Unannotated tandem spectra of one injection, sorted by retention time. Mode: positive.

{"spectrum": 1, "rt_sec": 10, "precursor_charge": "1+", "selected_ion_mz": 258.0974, "MZ": [106.0658, 217.0177, 258.0970], "intensity": [13.8, 100.0, 63.0]}

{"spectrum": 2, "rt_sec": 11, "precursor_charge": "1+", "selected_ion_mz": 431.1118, "MZ": [66.8915, 90.9765, 92.0218, 113.1091, 116.9680, 194.8422, 195.0359, 218.0351, 237.0828], "intensity": [5.4, 21.1, 29.3, 7.3, 100.0, 7.1, 79.1, 6.8, 58.6]}

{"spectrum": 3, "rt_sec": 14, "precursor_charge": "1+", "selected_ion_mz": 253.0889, "MZ": [59.0612, 108.9268, 116.9682, 126.9372, 132.9634, 168.9840, 195.0360], "intensity": [100.0, 24.6, 44.7, 5.6, 6.8, 16.2, 43.5]}

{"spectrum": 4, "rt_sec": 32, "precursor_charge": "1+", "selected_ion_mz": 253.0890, "MZ": [59.0611, 108.9268, 116.9681, 132.9630, 168.9837, 195.0359], "intensity": [100.0, 28.4, 41.5, 6.3, 14.0, 49.0]}

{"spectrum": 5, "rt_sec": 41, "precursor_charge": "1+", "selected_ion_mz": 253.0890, "MZ": [59.0612, 108.9268, 116.9682, 132.9631, 168.9838, 195.0361], "intensity": [100.0, 24.4, 52.1, 11.0, 14.7, 44.7]}

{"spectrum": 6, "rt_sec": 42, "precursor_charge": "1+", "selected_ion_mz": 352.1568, "MZ": [70.0531, 83.0608, 109.0450, 123.0240, 138.0713, 150.0708, 179.0978, 191.0978, 212.0865, 253.1134, 266.1083, 281.1321, 324.1505, 352.1561], "intensity": [8.4, 10.2, 11.9, 19.3, 11.6, 8.7, 11.3, 13.4, 12.0, 11.4, 9.8, 20.1, 100.0, 16.8]}

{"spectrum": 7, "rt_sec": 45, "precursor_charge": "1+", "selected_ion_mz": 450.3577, "MZ": [57.0706, 59.0611, 60.0816, 92.0203, 108.9641, 149.0237, 150.0260, 195.1237, 214.9882, 229.1871, 250.8581, 386.7899, 429.3444, 442.9671], "intensity": [10.1, 49.6, 100.0, 16.2, 6.7, 29.8, 9.8, 7.3, 6.8, 8.5, 7.3, 8.6, 7.6, 6.9]}

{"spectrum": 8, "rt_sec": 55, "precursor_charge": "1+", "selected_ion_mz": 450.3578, "MZ": [57.0708, 59.0612, 60.0816, 92.0188, 107.1359, 149.0235, 222.1255, 339.2536, 364.2018, 396.4449, 437.3350], "intensity": [5.6, 60.0, 100.0, 6.1, 6.2, 26.3, 7.4, 6.2, 6.5, 6.3, 5.9]}

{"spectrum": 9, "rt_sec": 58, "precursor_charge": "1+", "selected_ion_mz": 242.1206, "MZ": [67.0908, 73.0319, 84.9757, 98.9757, 101.0413, 106.0656, 116.9861, 157.8582, 196.0786, 198.0938, 214.0886, 242.1202], "intensity": [2.1, 1.7, 2.6, 14.3, 1.9, 29.0, 4.1, 1.9, 2.9, 2.4, 2.6, 100.0]}

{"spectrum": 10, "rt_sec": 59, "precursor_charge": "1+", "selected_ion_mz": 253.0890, "MZ": [59.0612, 108.9269, 116.9682, 132.9627, 168.9838, 195.0360], "intensity": [100.0, 23.9, 47.3, 7.4, 13.9, 38.1]}

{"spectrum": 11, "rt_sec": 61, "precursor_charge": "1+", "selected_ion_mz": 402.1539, "MZ": [70.0532, 83.0609, 89.0602, 105.0701, 173.0205, 200.0686, 212.0679, 241.0945, 374.1469, 375.1509, 402.1534], "intensity": [11.8, 11.2, 4.8, 4.2, 13.5, 4.7, 5.2, 18.3, 100.0, 5.2, 13.6]}

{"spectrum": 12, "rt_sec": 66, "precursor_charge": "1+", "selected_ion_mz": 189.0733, "MZ": [90.0176, 106.0653, 119.0271, 149.0231, 167.0237, 189.0734], "intensity": [7.9, 8.3, 4.4, 100.0, 4.8, 50.6]}

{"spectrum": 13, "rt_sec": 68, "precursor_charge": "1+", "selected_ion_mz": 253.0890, "MZ": [59.0611, 108.9268, 116.9681, 132.9627, 168.9836, 195.0358], "intensity": [100.0, 27.3, 41.9, 8.0, 17.0, 46.5]}

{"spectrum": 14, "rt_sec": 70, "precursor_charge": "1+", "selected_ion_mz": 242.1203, "MZ": [92.1099, 98.9755, 106.0654, 116.9860, 214.0890, 231.2485, 242.1202], "intensity": [1.9, 11.8, 31.7, 4.2, 2.6, 2.3, 100.0]}

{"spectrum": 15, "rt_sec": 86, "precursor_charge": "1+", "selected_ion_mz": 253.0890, "MZ": [59.0612, 108.9268, 116.9682, 132.9633, 150.9559, 168.9839, 195.0361], "intensity": [100.0, 30.6, 48.1, 9.5, 5.4, 24.8, 43.0]}

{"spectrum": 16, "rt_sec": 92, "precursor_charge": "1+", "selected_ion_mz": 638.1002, "MZ": [86.0605, 88.0397, 132.0655, 160.0602, 293.0975], "intensity": [4.6, 4.1, 44.3, 100.0, 86.1]}

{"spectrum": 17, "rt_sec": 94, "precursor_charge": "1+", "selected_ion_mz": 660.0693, "MZ": [58.0659, 70.0658, 177.0430, 179.0406, 283.0508, 285.0477, 287.0445, 315.0796, 338.0490, 340.0468, 405.0127, 660.0695], "intensity": [5.7, 15.3, 4.6, 8.7, 4.5, 6.3, 15.1, 100.0, 5.7, 5.8, 5.8, 19.1]}

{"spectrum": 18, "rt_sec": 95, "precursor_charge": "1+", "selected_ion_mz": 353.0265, "MZ": [80.9484, 90.9771, 96.9222, 96.9577, 98.9193, 156.0419, 158.9639, 167.9940, 184.0942, 216.9225, 226.9512, 265.0464, 309.0364, 353.0267], "intensity": [62.2, 42.5, 15.9, 14.3, 16.2, 16.1, 12.3, 9.6, 7.3, 14.5, 10.7, 9.8, 12.1, 100.0]}

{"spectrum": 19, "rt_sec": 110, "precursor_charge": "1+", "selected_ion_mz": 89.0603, "MZ": [61.0295, 70.0658, 72.0451, 72.0812, 89.0601], "intensity": [11.2, 90.8, 100.0, 52.3, 72.1]}

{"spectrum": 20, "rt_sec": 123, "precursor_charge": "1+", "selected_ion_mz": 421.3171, "MZ": [292.2018, 293.1849, 302.1858, 376.2589, 377.2620, 421.3167], "intensity": [4.5, 4.6, 9.2, 100.0, 11.2, 18.4]}

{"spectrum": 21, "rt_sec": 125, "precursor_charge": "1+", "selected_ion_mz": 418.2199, "MZ": [119.0856, 120.0888, 121.0921], "intensity": [100.0, 70.7, 18.7]}

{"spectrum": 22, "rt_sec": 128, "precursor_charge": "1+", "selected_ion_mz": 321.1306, "MZ": [230.0729, 231.0762, 232.0697, 258.2694, 321.1293], "intensity": [6.8, 27.4, 100.0, 6.6, 65.4]}

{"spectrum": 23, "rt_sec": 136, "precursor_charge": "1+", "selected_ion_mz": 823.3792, "MZ": [409.1742, 437.1931, 438.1962], "intensity": [14.4, 100.0, 10.3]}

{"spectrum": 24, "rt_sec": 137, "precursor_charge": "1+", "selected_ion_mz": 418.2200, "MZ": [119.0857, 120.0890, 121.0923], "intensity": [100.0, 68.8, 19.1]}

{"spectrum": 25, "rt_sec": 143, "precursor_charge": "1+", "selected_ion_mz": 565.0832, "MZ": [89.0602, 116.9682, 133.0857, 195.0361, 196.0393, 268.9490, 329.0078, 371.0540, 547.3312], "intensity": [15.6, 58.2, 6.7, 100.0, 6.2, 6.5, 7.9, 55.6, 4.3]}

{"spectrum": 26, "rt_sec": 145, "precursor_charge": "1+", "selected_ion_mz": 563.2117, "MZ": [59.0612, 116.9682, 195.0360], "intensity": [12.8, 56.6, 100.0]}

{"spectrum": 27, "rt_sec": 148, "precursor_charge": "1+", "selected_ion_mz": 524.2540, "MZ": [83.0497, 92.0201, 117.0100, 165.0311, 175.0154, 231.0789, 275.0672, 331.1301, 377.0918, 387.1928, 395.1020, 433.1537, 451.1641, 452.1664], "intensity": [11.5, 4.2, 6.8, 12.2, 16.1, 4.8, 4.8, 34.9, 11.0, 14.0, 19.7, 13.5, 100.0, 9.1]}

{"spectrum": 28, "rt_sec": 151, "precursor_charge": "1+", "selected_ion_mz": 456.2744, "MZ": [59.0612, 60.0815, 119.0857, 133.1010, 161.1322], "intensity": [100.0, 24.2, 27.7, 4.6, 7.7]}

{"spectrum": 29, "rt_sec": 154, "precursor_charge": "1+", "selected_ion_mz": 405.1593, "MZ": [55.0550, 57.0707, 83.0497, 112.0998, 119.0258, 175.0151, 227.0462, 231.0781, 293.0334, 302.0187, 346.0092, 349.0961, 350.0985, 405.1593], "intensity": [7.1, 10.9, 13.4, 7.8, 16.8, 50.0, 7.7, 5.6, 38.5, 6.7, 7.4, 100.0, 9.3, 21.2]}

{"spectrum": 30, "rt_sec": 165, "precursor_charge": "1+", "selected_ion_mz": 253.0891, "MZ": [59.0612, 108.9268, 116.9682, 132.9632, 168.9840, 195.0361], "intensity": [100.0, 16.0, 38.7, 5.2, 12.0, 43.3]}

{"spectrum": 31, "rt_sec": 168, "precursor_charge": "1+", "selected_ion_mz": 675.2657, "MZ": [59.0611, 75.0303, 92.0232, 125.1686, 232.8656, 242.1946, 243.1198, 245.7430, 319.9845, 323.0861, 542.4474, 675.2662], "intensity": [3.8, 3.1, 4.8, 1.6, 1.6, 1.9, 23.2, 2.0, 1.7, 6.8, 2.1, 100.0]}

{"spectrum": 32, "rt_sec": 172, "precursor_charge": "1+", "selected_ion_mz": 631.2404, "MZ": [51.0032, 92.0195, 92.0251, 112.9895, 146.0259, 206.9185, 243.2028, 563.4311, 631.2397], "intensity": [3.7, 12.3, 7.8, 4.3, 5.0, 4.1, 4.7, 5.6, 100.0]}

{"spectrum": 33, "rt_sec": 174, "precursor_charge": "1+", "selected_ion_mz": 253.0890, "MZ": [59.0612, 108.9267, 116.9681, 132.9627, 168.9840, 195.0358], "intensity": [100.0, 23.7, 46.3, 7.3, 12.5, 41.1]}

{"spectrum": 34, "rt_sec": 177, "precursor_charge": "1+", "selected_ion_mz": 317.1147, "MZ": [88.0763, 231.0551, 266.8105, 289.0599, 290.0597, 317.1151], "intensity": [14.2, 98.4, 10.3, 100.0, 15.7, 45.6]}

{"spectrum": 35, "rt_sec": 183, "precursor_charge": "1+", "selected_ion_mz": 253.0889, "MZ": [59.0612, 108.9268, 116.9682, 132.9630, 168.9840, 195.0361], "intensity": [100.0, 21.0, 41.5, 5.1, 10.8, 42.2]}

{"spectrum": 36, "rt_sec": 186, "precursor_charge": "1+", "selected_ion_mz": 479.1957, "MZ": [55.0551, 57.0706, 83.0497, 89.0601, 117.0102, 127.0155, 147.0205, 147.0802, 165.0309, 179.0463, 209.0568, 243.0175, 273.0281, 479.1944], "intensity": [5.0, 5.2, 100.0, 4.9, 88.5, 76.8, 19.5, 8.1, 7.8, 31.6, 5.4, 5.5, 64.5, 64.6]}

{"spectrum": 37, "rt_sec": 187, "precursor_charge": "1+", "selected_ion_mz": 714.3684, "MZ": [86.0969, 124.9998, 184.0731, 520.3396], "intensity": [13.2, 6.7, 100.0, 24.0]}

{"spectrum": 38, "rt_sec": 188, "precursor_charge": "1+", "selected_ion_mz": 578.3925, "MZ": [86.0970, 124.9998, 184.0732, 520.3396], "intensity": [11.1, 5.0, 100.0, 26.0]}

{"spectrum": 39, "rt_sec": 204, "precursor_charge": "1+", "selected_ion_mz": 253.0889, "MZ": [59.0612, 108.9268, 116.9681, 132.9631, 168.9840, 195.0360], "intensity": [100.0, 19.7, 50.4, 4.4, 13.5, 43.9]}

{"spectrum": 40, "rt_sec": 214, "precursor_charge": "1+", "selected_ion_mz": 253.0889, "MZ": [59.0612, 108.9268, 116.9681, 132.9630, 168.9837, 195.0360], "intensity": [100.0, 19.7, 45.7, 4.5, 11.5, 47.8]}

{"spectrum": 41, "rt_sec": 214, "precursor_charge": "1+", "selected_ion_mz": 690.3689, "MZ": [86.0969, 124.9998, 184.0730, 496.3390], "intensity": [12.5, 5.6, 100.0, 25.6]}

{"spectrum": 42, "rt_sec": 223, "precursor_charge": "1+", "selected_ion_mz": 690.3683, "MZ": [86.0969, 124.9998, 184.0731, 496.3393], "intensity": [11.8, 5.7, 100.0, 29.1]}

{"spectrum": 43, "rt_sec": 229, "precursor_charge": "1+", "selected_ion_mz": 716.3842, "MZ": [86.0970, 124.9999, 184.0732, 522.3550], "intensity": [14.1, 7.6, 100.0, 25.0]}

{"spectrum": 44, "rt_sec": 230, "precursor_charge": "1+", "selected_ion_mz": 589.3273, "MZ": [59.0612, 92.0231, 119.0856, 531.2711], "intensity": [100.0, 10.4, 25.8, 4.8]}

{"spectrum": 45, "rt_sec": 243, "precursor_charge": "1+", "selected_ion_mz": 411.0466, "MZ": [92.0204, 155.0104, 217.0179, 393.2394], "intensity": [11.4, 16.2, 100.0, 6.8]}

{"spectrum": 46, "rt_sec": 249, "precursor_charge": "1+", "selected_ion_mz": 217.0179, "MZ": [62.9145, 74.0971, 75.1005, 80.9485, 92.0231, 98.0970, 111.0443, 116.9682, 130.0322, 156.1380, 161.1463, 170.1159, 175.0175, 217.0178], "intensity": [3.6, 6.8, 4.0, 3.9, 14.2, 7.9, 4.4, 5.2, 10.2, 6.1, 4.5, 4.2, 5.5, 100.0]}

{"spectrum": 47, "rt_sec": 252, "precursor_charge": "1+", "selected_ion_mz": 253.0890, "MZ": [59.0612, 108.9268, 116.9681, 126.9370, 132.9629, 168.9838, 195.0361], "intensity": [100.0, 26.8, 51.7, 5.6, 8.3, 18.9, 40.8]}

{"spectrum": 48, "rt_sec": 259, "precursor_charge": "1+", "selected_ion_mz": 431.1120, "MZ": [92.0219, 116.9682, 134.9786, 152.9885, 195.0360, 237.0827], "intensity": [13.6, 100.0, 5.2, 4.5, 91.4, 74.4]}

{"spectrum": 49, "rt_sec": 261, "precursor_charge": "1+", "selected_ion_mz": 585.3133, "MZ": [73.0290, 92.0207, 116.9682, 195.0361, 219.1742, 220.1775, 221.1802], "intensity": [5.0, 4.8, 64.9, 100.0, 44.8, 43.7, 5.2]}

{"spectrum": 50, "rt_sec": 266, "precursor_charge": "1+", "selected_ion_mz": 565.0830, "MZ": [89.0602, 116.9682, 118.9836, 195.0361, 268.9496, 310.9969, 329.0071, 371.0541], "intensity": [8.5, 61.8, 4.6, 100.0, 6.6, 5.5, 7.8, 75.2]}

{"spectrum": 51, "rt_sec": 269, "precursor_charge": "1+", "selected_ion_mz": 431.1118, "MZ": [116.9681, 134.9782, 195.0361, 237.0827], "intensity": [100.0, 8.3, 94.9, 76.6]}

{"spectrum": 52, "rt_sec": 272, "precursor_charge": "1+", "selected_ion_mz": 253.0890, "MZ": [59.0612, 108.9269, 116.9681, 132.9630, 168.9839, 195.0360], "intensity": [100.0, 30.0, 50.5, 8.8, 16.9, 38.7]}

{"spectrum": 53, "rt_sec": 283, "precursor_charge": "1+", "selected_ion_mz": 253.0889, "MZ": [59.0612, 92.0220, 108.9268, 116.9682, 126.9374, 132.9629, 168.9838, 195.0361], "intensity": [100.0, 4.7, 28.3, 44.1, 5.3, 9.7, 18.8, 39.3]}

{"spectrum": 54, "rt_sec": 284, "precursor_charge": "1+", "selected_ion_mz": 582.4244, "MZ": [86.0970, 124.9996, 184.0732, 524.3712], "intensity": [13.2, 5.8, 100.0, 27.6]}

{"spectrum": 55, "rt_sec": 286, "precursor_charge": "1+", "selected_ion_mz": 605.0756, "MZ": [146.9817, 217.0178, 411.0469, 546.3550], "intensity": [11.9, 100.0, 11.5, 8.5]}

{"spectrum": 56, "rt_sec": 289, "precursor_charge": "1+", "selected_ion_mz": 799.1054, "MZ": [92.0210, 217.0178, 411.0459], "intensity": [11.5, 100.0, 22.9]}

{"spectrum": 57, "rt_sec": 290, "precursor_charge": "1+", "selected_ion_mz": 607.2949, "MZ": [89.0601, 184.0732, 217.0178, 218.0211, 309.1208, 413.2654, 414.2691], "intensity": [8.8, 21.4, 100.0, 6.7, 34.3, 56.1, 6.2]}

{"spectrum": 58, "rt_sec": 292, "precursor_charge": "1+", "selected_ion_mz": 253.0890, "MZ": [59.0612, 108.9268, 116.9682, 126.9371, 132.9630, 168.9839, 195.0361], "intensity": [100.0, 26.6, 42.4, 6.5, 8.4, 18.8, 51.2]}

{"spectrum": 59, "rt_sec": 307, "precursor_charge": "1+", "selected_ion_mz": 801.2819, "MZ": [217.0185, 277.1316, 309.1206, 310.1235, 321.1213, 607.2516, 608.2603], "intensity": [5.8, 13.8, 100.0, 6.5, 13.3, 62.9, 9.9]}

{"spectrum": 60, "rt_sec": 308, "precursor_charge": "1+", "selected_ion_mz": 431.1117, "MZ": [116.9681, 134.9783, 195.0359, 237.0826, 311.2935], "intensity": [97.1, 10.3, 100.0, 78.5, 7.4]}

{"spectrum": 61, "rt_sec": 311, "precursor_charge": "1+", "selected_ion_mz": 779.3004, "MZ": [116.9682, 195.0361, 271.1437, 299.1389, 300.1421], "intensity": [17.8, 21.3, 6.7, 100.0, 5.4]}

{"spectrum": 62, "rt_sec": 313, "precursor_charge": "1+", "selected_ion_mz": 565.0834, "MZ": [89.0602, 104.1073, 116.9682, 133.0857, 195.0361, 268.9493, 310.9956, 329.0072, 371.0540], "intensity": [11.3, 4.3, 58.6, 5.2, 100.0, 5.4, 4.6, 8.5, 70.2]}

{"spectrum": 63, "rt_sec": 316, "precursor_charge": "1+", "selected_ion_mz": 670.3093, "MZ": [57.0707, 83.0495, 99.0267, 147.1165, 197.0026, 273.0341, 329.0967, 352.9986, 409.0635, 485.0941, 541.1572, 597.2184, 653.2814, 654.2852], "intensity": [14.6, 6.1, 48.3, 18.8, 5.7, 10.7, 20.4, 12.6, 15.1, 5.6, 37.6, 45.6, 100.0, 16.3]}

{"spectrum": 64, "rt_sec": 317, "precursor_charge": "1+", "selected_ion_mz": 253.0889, "MZ": [59.0612, 108.9268, 116.9681, 126.9373, 132.9629, 168.9838, 195.0361], "intensity": [100.0, 35.3, 55.3, 6.5, 9.8, 27.0, 39.9]}

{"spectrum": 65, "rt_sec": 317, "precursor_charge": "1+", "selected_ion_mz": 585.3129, "MZ": [116.9681, 195.0359, 299.1387, 300.1428], "intensity": [69.5, 100.0, 60.7, 4.6]}

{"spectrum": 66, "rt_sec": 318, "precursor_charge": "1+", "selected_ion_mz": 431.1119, "MZ": [92.0213, 116.9681, 195.0359, 237.0827], "intensity": [8.4, 100.0, 82.4, 79.7]}

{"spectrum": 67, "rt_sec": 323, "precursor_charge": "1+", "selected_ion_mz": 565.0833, "MZ": [89.0602, 116.9682, 133.0854, 195.0360, 268.9486, 310.9957, 329.0075, 371.0540], "intensity": [9.1, 60.9, 4.6, 100.0, 6.2, 5.7, 7.9, 70.4]}

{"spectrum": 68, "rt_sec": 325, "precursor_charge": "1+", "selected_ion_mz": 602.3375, "MZ": [81.0191, 92.0224, 94.0268, 164.1049, 178.1204, 206.1501, 217.0178, 221.1749, 222.1812, 250.1774, 266.1721, 362.3017, 406.2928, 408.3086], "intensity": [60.3, 6.0, 26.2, 12.0, 6.6, 9.4, 97.1, 89.2, 14.5, 100.0, 40.7, 17.0, 14.9, 12.0]}

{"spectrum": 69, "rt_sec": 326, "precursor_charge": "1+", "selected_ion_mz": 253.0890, "MZ": [59.0612, 108.9268, 116.9682, 126.9371, 132.9628, 168.9840, 195.0360], "intensity": [100.0, 29.3, 43.7, 4.3, 7.0, 18.6, 50.0]}

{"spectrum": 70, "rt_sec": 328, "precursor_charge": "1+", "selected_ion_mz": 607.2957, "MZ": [89.0601, 217.0179, 218.0216, 301.1379, 309.1204, 413.2650, 414.2698], "intensity": [8.6, 100.0, 5.9, 5.8, 9.9, 54.2, 11.0]}

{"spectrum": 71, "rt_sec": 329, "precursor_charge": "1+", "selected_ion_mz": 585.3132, "MZ": [116.9682, 195.0361, 299.1388, 300.1427], "intensity": [68.5, 100.0, 65.8, 5.6]}

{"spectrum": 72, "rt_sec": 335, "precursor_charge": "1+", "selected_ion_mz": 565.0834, "MZ": [89.0602, 116.9681, 195.0359, 268.9493, 309.2785, 310.2809, 329.0071, 371.0539], "intensity": [7.7, 61.4, 100.0, 6.2, 22.4, 4.8, 9.2, 74.5]}

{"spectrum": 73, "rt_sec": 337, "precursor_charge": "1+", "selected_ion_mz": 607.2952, "MZ": [89.0602, 92.0216, 133.0863, 184.0735, 217.0180, 218.0210, 413.2659], "intensity": [12.0, 11.3, 4.4, 5.0, 100.0, 9.1, 49.0]}

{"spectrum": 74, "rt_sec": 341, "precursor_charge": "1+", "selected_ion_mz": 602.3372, "MZ": [81.0191, 94.0266, 104.1072, 164.1038, 178.1203, 184.0730, 206.1509, 217.0177, 220.1671, 221.1747, 250.1774, 266.1723], "intensity": [43.6, 14.9, 6.0, 4.1, 5.1, 4.6, 5.8, 100.0, 4.1, 75.5, 52.2, 16.9]}

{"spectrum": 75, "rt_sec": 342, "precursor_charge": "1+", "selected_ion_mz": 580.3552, "MZ": [59.0612, 60.0814, 86.0969, 104.1074, 116.9682, 184.0732, 195.0361, 524.3721], "intensity": [7.9, 4.4, 4.0, 11.5, 61.8, 22.0, 100.0, 9.0]}

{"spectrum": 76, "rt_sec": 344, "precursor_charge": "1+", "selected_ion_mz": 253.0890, "MZ": [59.0612, 108.9268, 116.9682, 168.9839, 195.0360], "intensity": [100.0, 6.9, 38.2, 4.6, 45.4]}

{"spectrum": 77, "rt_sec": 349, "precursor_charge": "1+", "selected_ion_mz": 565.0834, "MZ": [89.0602, 116.9682, 133.0858, 195.0360, 268.9496, 310.9964, 329.0065, 371.0539], "intensity": [8.5, 64.3, 4.8, 100.0, 5.3, 5.2, 7.2, 60.3]}

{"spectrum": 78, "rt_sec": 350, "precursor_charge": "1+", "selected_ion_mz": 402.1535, "MZ": [70.0531, 83.0612, 92.0216, 105.0701, 173.0207, 212.0681, 216.0631, 229.0946, 241.0945, 257.0892, 267.0737, 374.1471, 375.1507, 402.1558], "intensity": [18.9, 19.0, 15.0, 12.0, 16.3, 6.0, 5.8, 5.9, 20.3, 10.3, 6.0, 100.0, 13.2, 23.8]}

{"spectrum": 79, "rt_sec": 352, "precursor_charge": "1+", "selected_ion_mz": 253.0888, "MZ": [59.0612, 108.9267, 116.9681, 126.9370, 132.9630, 168.9838, 195.0359], "intensity": [100.0, 26.0, 40.9, 5.0, 8.5, 16.0, 48.6]}

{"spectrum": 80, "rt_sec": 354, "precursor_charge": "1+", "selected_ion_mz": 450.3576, "MZ": [59.0612, 60.0816, 71.0862, 149.0232], "intensity": [16.2, 100.0, 5.2, 21.2]}

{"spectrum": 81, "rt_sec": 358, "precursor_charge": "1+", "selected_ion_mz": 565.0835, "MZ": [89.0602, 116.9681, 118.9838, 195.0360, 268.9490, 310.9960, 329.0073, 371.0540], "intensity": [7.2, 61.0, 4.9, 100.0, 7.7, 6.4, 9.0, 63.5]}

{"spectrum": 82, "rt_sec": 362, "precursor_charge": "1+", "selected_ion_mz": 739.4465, "MZ": [92.0231, 114.9137, 195.0367, 217.0175, 231.8445, 339.2494, 417.9016, 515.2679, 516.2716, 545.4083, 739.4424], "intensity": [15.9, 7.1, 6.1, 50.6, 4.6, 20.9, 4.8, 100.0, 5.9, 5.1, 69.8]}

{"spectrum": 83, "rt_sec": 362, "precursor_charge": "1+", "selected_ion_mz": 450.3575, "MZ": [59.0612, 60.0816, 71.0862, 89.0602, 149.0233], "intensity": [15.2, 100.0, 4.5, 4.1, 21.9]}

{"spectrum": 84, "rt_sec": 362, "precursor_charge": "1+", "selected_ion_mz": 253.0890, "MZ": [59.0612, 108.9268, 116.9681, 126.9373, 132.9627, 168.9838, 195.0360], "intensity": [100.0, 27.1, 41.2, 4.1, 8.0, 17.8, 45.8]}

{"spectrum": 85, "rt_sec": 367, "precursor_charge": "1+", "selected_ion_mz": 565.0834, "MZ": [89.0602, 116.9681, 118.9838, 195.0360, 268.9494, 310.9960, 329.0073, 371.0540], "intensity": [6.9, 60.9, 4.1, 100.0, 6.1, 6.9, 9.4, 71.9]}

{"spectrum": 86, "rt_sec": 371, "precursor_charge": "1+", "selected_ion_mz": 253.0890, "MZ": [59.0612, 108.9268, 116.9682, 126.9371, 132.9630, 168.9839, 195.0360], "intensity": [100.0, 25.1, 40.4, 5.8, 6.9, 16.7, 45.3]}

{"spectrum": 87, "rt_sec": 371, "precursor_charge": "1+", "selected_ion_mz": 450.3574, "MZ": [59.0612, 60.0816, 71.0863, 149.0232], "intensity": [16.6, 100.0, 7.1, 24.3]}

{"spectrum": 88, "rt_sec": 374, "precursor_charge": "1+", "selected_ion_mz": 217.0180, "MZ": [58.0659, 80.9486, 92.0213, 98.0971, 156.1379, 177.0823, 217.0181], "intensity": [3.0, 4.3, 17.8, 4.1, 3.8, 3.8, 100.0]}

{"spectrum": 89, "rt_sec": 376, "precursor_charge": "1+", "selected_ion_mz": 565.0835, "MZ": [89.0603, 116.9682, 118.9838, 133.0858, 195.0360, 268.9502, 310.9964, 329.0068, 371.0541], "intensity": [7.4, 61.1, 4.0, 4.0, 100.0, 5.2, 6.0, 9.8, 57.2]}

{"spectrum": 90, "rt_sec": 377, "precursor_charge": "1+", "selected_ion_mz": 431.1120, "MZ": [92.0221, 98.0969, 116.9682, 134.9785, 156.1378, 174.1484, 195.0361, 237.0828, 297.2798], "intensity": [4.2, 12.7, 100.0, 8.4, 14.4, 34.9, 92.1, 87.7, 7.0]}

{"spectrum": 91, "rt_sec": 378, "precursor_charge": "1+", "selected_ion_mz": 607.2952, "MZ": [89.0602, 92.0177, 92.0231, 184.0735, 217.0179, 413.2658, 414.2692], "intensity": [14.1, 4.2, 7.8, 4.1, 100.0, 58.6, 5.5]}

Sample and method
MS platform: Q-Exactive MS
Study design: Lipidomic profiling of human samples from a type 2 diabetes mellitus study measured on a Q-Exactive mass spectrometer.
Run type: pooled QC
Dataset: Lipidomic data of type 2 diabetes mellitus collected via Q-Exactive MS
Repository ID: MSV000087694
